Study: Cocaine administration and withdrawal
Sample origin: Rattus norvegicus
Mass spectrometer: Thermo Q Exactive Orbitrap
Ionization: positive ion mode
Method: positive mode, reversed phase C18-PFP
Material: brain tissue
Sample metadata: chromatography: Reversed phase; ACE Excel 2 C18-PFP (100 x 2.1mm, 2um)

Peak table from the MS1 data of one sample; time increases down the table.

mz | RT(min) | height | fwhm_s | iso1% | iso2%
295.1 | 5.07 | 6.1e4 | 5 | - | -
558.3 | 5.07 | 3.9e4 | 3 | - | -
357.2 | 5.07 | 3.8e4 | 4 | - | -
528.2 | 5.07 | 3.3e4 | 3 | - | -
479.2 | 5.07 | 2.7e4 | 24 | - | -
397.2 | 5.07 | 2.6e4 | 9 | - | -
424.3 | 5.08 | 3.4e4 | 2 | - | -
463.3 | 5.08 | 3.3e4 | 3 | - | -
613.7 | 5.08 | 2.8e4 | 6 | - | -
339.3 | 5.09 | 1.1e5 | 2 | - | -
251.1 | 5.09 | 8.7e4 | 2 | - | -
105.0 | 5.09 | 8.4e4 | 5 | - | -
389.2 | 5.09 | 5.8e4 | 3 | - | -
333.2 | 5.09 | 5.5e4 | 2 | - | -
373.2 | 5.09 | 5.1e4 | 4 | - | -
273.2 | 5.09 | 5.0e4 | 5 | - | -
391.1 | 5.09 | 4.9e4 | 3 | - | -
353.3 | 5.09 | 4.3e4 | 3 | - | -
402.2 | 5.09 | 3.2e4 | 9 | - | -
390.2 | 5.09 | 2.8e4 | 4 | - | -
488.4 | 5.09 | 2.8e4 | 6 | - | -
625.0 | 5.09 | 2.7e4 | 2 | - | -
563.3 | 5.09 | 2.6e4 | 4 | - | -
284.1 | 5.09 | 1.2e5 | 2 | - | -
519.8 | 5.09 | 1.0e5 | 3 | 32 | -
285.1 | 5.09 | 4.8e4 | 4 | - | -
620.3 | 5.09 | 3.6e4 | 3 | - | -
525.4 | 5.10 | 5.1e4 | 3 | - | -
400.2 | 5.10 | 4.9e4 | 2 | - | -
499.3 | 5.10 | 3.9e4 | 7 | - | -
555.3 | 5.10 | 2.8e4 | 20 | - | -
267.2 | 5.11 | 1.1e5 | 2 | - | -
454.1 | 5.11 | 6.1e4 | 2 | - | -
302.1 | 5.11 | 5.0e4 | 5 | - | -
459.3 | 5.11 | 4.2e4 | 2 | - | -
554.2 | 5.11 | 3.4e4 | 3 | - | -
455.1 | 5.11 | 3.0e4 | 6 | - | -
562.4 | 5.11 | 2.7e4 | 4 | - | -
426.5 | 5.12 | 5.3e4 | 3 | - | -
545.4 | 5.12 | 4.6e4 | 3 | - | -
